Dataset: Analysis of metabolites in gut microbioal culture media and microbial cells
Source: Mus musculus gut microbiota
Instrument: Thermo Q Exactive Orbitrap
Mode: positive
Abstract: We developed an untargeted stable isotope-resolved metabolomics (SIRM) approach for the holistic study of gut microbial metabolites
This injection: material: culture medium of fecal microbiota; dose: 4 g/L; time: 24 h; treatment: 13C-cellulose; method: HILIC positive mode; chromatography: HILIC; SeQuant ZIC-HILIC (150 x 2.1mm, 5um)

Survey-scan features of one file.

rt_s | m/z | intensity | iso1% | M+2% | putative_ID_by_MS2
62 | 74.097 | 5.4e8 | - | - |
62 | 167.154 | 5.4e7 | - | - |
62 | 139.123 | 5.4e7 | - | - | C8H15N2+
62 | 111.092 | 2.6e7 | 7 | - | C6H11N2+
62 | 113.107 | 2.4e7 | 6 | - |
62 | 114.091 | 8.2e6 | 7 | - |
62 | 157.133 | 7.5e6 | - | - |
62 | 116.107 | 7.1e6 | - | - |
63 | 145.170 | 6.4e6 | 9 | - |
66 | 72.082 | 1.1e7 | 6 | - |
69 | 72.082 | 8.2e6 | - | - |
75 | 74.097 | 6.8e7 | - | - |
82 | 72.082 | 7.0e6 | - | - |
84 | 74.097 | 3.4e7 | - | - |
93 | 72.082 | 6.7e6 | - | - |
98 | 74.097 | 1.3e7 | - | - |
100 | 72.082 | 6.7e6 | 5 | - |
101 | 212.095 | 7.3e6 | - | - |
101 | 72.082 | 7.0e6 | 5 | - |
102 | 74.097 | 1.4e7 | - | - |
105 | 72.082 | 6.0e6 | - | - |
106 | 74.097 | 1.2e7 | 0 | - |
119 | 299.258 | 2.1e7 | 18 | - |
119 | 271.226 | 8.5e6 | 16 | - |
119 | 281.247 | 6.5e6 | - | - |
119 | 332.329 | 6.4e6 | - | - |
121 | 297.292 | 5.9e7 | - | - |
121 | 314.299 | 2.3e7 | - | - |
121 | 296.289 | 2.0e7 | - | - |
121 | 294.273 | 1.0e7 | - | - |
122 | 315.302 | 7.5e7 | - | - |
122 | 317.318 | 7.5e7 | - | - |
122 | 299.307 | 4.2e7 | - | - |
122 | 335.328 | 4.2e7 | - | - |
122 | 295.276 | 3.1e7 | - | - |
122 | 316.315 | 2.2e7 | - | - |
122 | 281.297 | 1.4e7 | - | - |
122 | 298.304 | 1.3e7 | - | - |
122 | 334.325 | 1.1e7 | - | - |
122 | 332.310 | 1.1e7 | - | - |
122 | 348.324 | 6.8e6 | - | - |
124 | 333.313 | 2.9e7 | - | - |
124 | 331.297 | 1.8e7 | - | - |
124 | 311.271 | 1.6e7 | - | - |
124 | 312.283 | 9.7e6 | - | - |
125 | 303.275 | 7.9e7 | - | - |
125 | 524.161 | 7.3e7 | 44 | 26 |
125 | 285.264 | 5.2e7 | - | - |
125 | 536.164 | 3.3e7 | 50 | 30 |
125 | 313.287 | 3.0e7 | - | - |
125 | 302.272 | 2.5e7 | - | - |
125 | 284.261 | 1.8e7 | - | - |
125 | 462.146 | 1.4e7 | 43 | 23 |
125 | 267.254 | 1.3e7 | - | - |
125 | 329.282 | 1.2e7 | - | - |
125 | 327.266 | 9.5e6 | - | - |
125 | 309.255 | 7.1e6 | - | - |
125 | 330.294 | 6.6e6 | - | - |
127 | 598.180 | 6.4e7 | 54 | 31 |
127 | 610.183 | 5.3e7 | 50 | 35 |
127 | 268.266 | 3.5e7 | - | - |
127 | 261.123 | 2.3e7 | 15 | - | C14H17N2O3+
127 | 684.201 | 2.2e7 | 59 | 46 |
127 | 593.332 | 1.6e7 | 40 | - |
127 | 429.088 | 1.0e7 | 41 | 22 |
127 | 595.348 | 1.0e7 | 36 | - |
127 | 408.310 | 1.0e7 | 28 | - |
127 | 117.128 | 7.7e6 | - | - |
127 | 207.178 | 7.6e6 | - | - |
127 | 250.143 | 7.4e6 | - | - |
127 | 293.261 | 6.1e6 | - | - |
127 | 216.159 | 6.1e6 | - | - | C11H22NO3+
127 | 253.216 | 5.7e6 | 21 | - |
128 | 287.280 | 1.1e8 | - | - |
128 | 269.270 | 1.1e8 | - | - |
128 | 393.285 | 4.1e7 | 21 | 3 | C21H37N4O3+
128 | 305.291 | 3.9e7 | - | - |
128 | 286.277 | 3.6e7 | - | - |
128 | 251.259 | 2.8e7 | - | - |
128 | 351.323 | 1.8e7 | - | - |
128 | 391.284 | 1.3e7 | 24 | - |
128 | 366.334 | 1.3e7 | - | - |
128 | 304.287 | 1.2e7 | - | - |
128 | 223.063 | 9.2e6 | - | - |
128 | 448.285 | 8.2e6 | - | - |
128 | 250.256 | 8.2e6 | - | - |
128 | 233.249 | 6.8e6 | - | - |
128 | 591.317 | 6.7e6 | 50 | - |
128 | 350.320 | 5.9e6 | - | - |
129 | 376.259 | 1.2e7 | 20 | - |
129 | 247.107 | 1.2e7 | 16 | - | C13H15N2O3+
129 | 349.308 | 9.7e6 | - | - |
132 | 387.180 | 3.7e7 | 24 | 3 | C22H27O6+
132 | 404.206 | 2.9e7 | 24 | 3 | C22H30NO6+
132 | 410.326 | 1.8e7 | 25 | - | C24H44NO4+
132 | 357.278 | 1.2e7 | 25 | - |
132 | 432.237 | 9.5e6 | 29 | - |
132 | 202.144 | 5.9e6 | 18 | - | C10H20NO3+
134 | 180.102 | 6.9e6 | - | - |
134 | 305.186 | 6.1e6 | 21 | - |
